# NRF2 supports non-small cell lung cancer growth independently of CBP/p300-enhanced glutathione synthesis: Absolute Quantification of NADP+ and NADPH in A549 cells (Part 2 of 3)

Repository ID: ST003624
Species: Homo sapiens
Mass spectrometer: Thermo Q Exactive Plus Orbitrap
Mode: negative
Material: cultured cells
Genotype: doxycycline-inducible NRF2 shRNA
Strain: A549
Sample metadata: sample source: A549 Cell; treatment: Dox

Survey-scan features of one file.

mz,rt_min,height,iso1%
172.081,0.75,2.7e5,-
125.005,0.75,2.6e5,-
390.255,0.75,2.5e5,-
214.145,0.75,2.2e5,-
93.046,0.75,2.2e5,-
259.112,0.75,2.1e5,-
489.287,0.75,2.0e5,-
406.250,0.75,1.9e5,-
270.102,0.75,1.8e5,-
181.992,0.75,1.6e5,-
519.297,0.75,1.4e5,-
521.313,0.75,1.2e5,-
607.000,0.75,1.2e5,-
265.076,0.75,1.2e5,-
265.021,0.75,1.1e5,-
570.365,0.75,8.8e4,-
257.070,0.75,7.6e5,-
61.989,0.75,7.4e5,-
169.012,0.75,4.3e5,-
196.023,0.75,4.1e5,-
115.040,0.75,3.5e5,-
555.319,0.75,2.6e5,-
222.050,0.75,2.4e5,-
454.271,0.75,2.1e5,-
565.340,0.75,1.9e5,-
336.079,0.75,1.5e5,-
554.341,0.75,1.4e5,-
137.025,0.75,1.2e5,-
278.026,0.76,1.5e5,-
301.060,0.76,1.3e5,-
117.002,0.76,1.2e5,-
104.036,0.76,1.7e6,-
307.115,0.76,2.3e5,-
318.069,0.76,1.7e5,-
126.997,0.77,2.3e5,-
203.024,0.77,1.4e5,-
116.072,0.77,1.1e5,-
305.082,0.77,2.8e5,-
156.985,0.77,1.8e5,-
213.086,0.77,1.4e5,-
688.945,0.77,1.3e5,-
116.973,0.77,1.3e5,-
382.968,0.77,1.3e5,-
258.047,0.77,9.8e4,-
180.034,0.77,8.5e4,-
87.009,0.78,2.0e6,-
568.981,0.78,1.7e5,-
190.055,0.78,1.7e5,-
211.009,0.78,1.2e5,-
287.115,0.78,1.2e5,-
60.020,0.78,1.0e5,-
154.996,0.78,8.7e4,-
131.049,0.78,7.2e4,-
297.103,0.78,1.9e5,-
153.029,0.78,1.8e5,-
412.946,0.78,1.4e5,-
411.991,0.78,1.0e5,-
181.006,0.78,8.7e4,-
99.007,0.79,1.3e6,-
139.985,0.79,1.6e5,-
76.258,0.79,7.3e4,-
592.927,0.79,7.0e4,-
172.095,0.80,2.7e5,-
364.000,0.80,9.4e4,-
630.961,0.80,9.2e4,-
434.266,0.80,7.4e4,-
124.013,0.81,1.9e5,-
538.999,0.81,1.2e5,-
650.982,0.81,1.1e5,-
279.990,0.81,1.1e5,-
634.995,0.81,9.1e4,-
365.032,0.81,1.2e5,-
664.984,0.81,9.4e4,-
447.035,0.81,6.3e4,-
61.989,0.82,1.4e6,-
124.002,0.82,1.1e6,-
201.026,0.82,8.7e5,-
195.039,0.82,1.2e5,-
383.015,0.82,8.4e4,-
156.997,0.82,1.6e5,-
420.973,0.82,8.6e4,-
116.072,0.83,6.9e4,-
73.030,0.83,5.9e5,-
68.014,0.83,4.3e5,-
91.030,0.83,9.6e4,-
622.917,0.83,7.6e4,-
172.082,0.84,3.8e5,-
166.018,0.84,3.4e5,-
85.005,0.84,2.2e5,-
214.145,0.84,1.1e5,-
256.966,0.84,9.1e4,-
126.997,0.84,1.5e5,-
553.013,0.84,8.9e4,-
401.266,0.84,5.9e4,-
443.997,0.85,9.8e4,-
144.974,0.85,8.3e4,-
174.989,0.85,6.3e4,-
90.972,0.85,5.9e4,-
113.036,0.85,5.8e5,-
219.000,0.85,2.5e5,-
